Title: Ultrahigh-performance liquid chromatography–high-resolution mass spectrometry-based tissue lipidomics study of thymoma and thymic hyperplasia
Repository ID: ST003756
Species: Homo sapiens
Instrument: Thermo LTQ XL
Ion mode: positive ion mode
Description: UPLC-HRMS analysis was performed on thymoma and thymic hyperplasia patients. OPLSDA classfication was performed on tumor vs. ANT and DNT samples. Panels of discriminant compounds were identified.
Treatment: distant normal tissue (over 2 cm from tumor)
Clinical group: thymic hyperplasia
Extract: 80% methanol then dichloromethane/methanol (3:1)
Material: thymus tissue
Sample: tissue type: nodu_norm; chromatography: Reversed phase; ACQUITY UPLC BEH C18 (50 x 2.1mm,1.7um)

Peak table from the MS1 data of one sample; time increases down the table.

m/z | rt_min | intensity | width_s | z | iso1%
200.128 | 5.70 | 5.8e3 | 7 | - | -
586.437 | 5.72 | 7.4e3 | 10 | 1 | 42
1192.803 | 5.72 | 3.6e3 | 9 | 1 | 88
631.495 | 5.74 | 1.1e4 | 8 | 1 | 47
603.464 | 5.74 | 3.6e3 | 7 | - | -
198.255 | 5.75 | 8.6e3 | 12 | - | -
760.511 | 5.75 | 5.2e3 | 15 | - | -
800.501 | 5.77 | 3.2e3 | 12 | - | -
330.264 | 5.77 | 2.7e3 | 92 | - | -
429.419 | 5.81 | 7.4e3 | 35 | - | -
385.362 | 5.81 | 2.9e3 | 33 | - | -
136.061 | 5.81 | 2.6e3 | 37 | - | -
492.549 | 5.82 | 2.0e4 | 21 | 1 | 34
744.552 | 5.82 | 9.6e3 | 13 | 1 | 51
740.521 | 5.82 | 4.1e3 | 16 | - | -
745.565 | 5.82 | 3.4e3 | 13 | - | -
429.461 | 5.84 | 3.8e3 | 12 | - | -
714.506 | 5.84 | 3.8e3 | 9 | - | -
767.695 | 5.84 | 3.5e3 | 15 | 1 | 57
966.282 | 5.84 | 2.6e3 | 12 | - | -
1024.677 | 5.86 | 6.1e3 | 8 | 1 | 62
480.550 | 5.88 | 2.6e4 | 11 | 1 | 32
764.556 | 5.88 | 4.7e3 | 11 | - | -
161.071 | 5.88 | 3.2e3 | 40 | - | -
1194.816 | 5.89 | 6.2e3 | 7 | 1 | 50
832.584 | 5.91 | 7.1e3 | 15 | 1 | 58
554.476 | 5.91 | 6.8e3 | 8 | 1 | 42
111.055 | 5.91 | 4.3e3 | 39 | - | -
453.387 | 5.91 | 3.4e3 | 25 | - | -
384.318 | 5.91 | 2.8e3 | 21 | - | -
130.122 | 5.91 | 2.8e3 | 52 | - | -
111.091 | 5.95 | 3.6e4 | 134 | - | -
744.564 | 5.95 | 4.2e3 | 6 | - | -
436.349 | 5.95 | 3.0e3 | 5 | - | -
192.138 | 5.95 | 2.7e3 | 56 | - | -
770.568 | 5.95 | 2.6e3 | 30 | - | -
338.333 | 5.96 | 4.9e3 | 29 | - | -
430.388 | 5.96 | 3.7e3 | 14 | - | -
966.256 | 5.96 | 2.7e3 | 8 | - | -
485.466 | 5.98 | 9.6e3 | 52 | 1 | 28
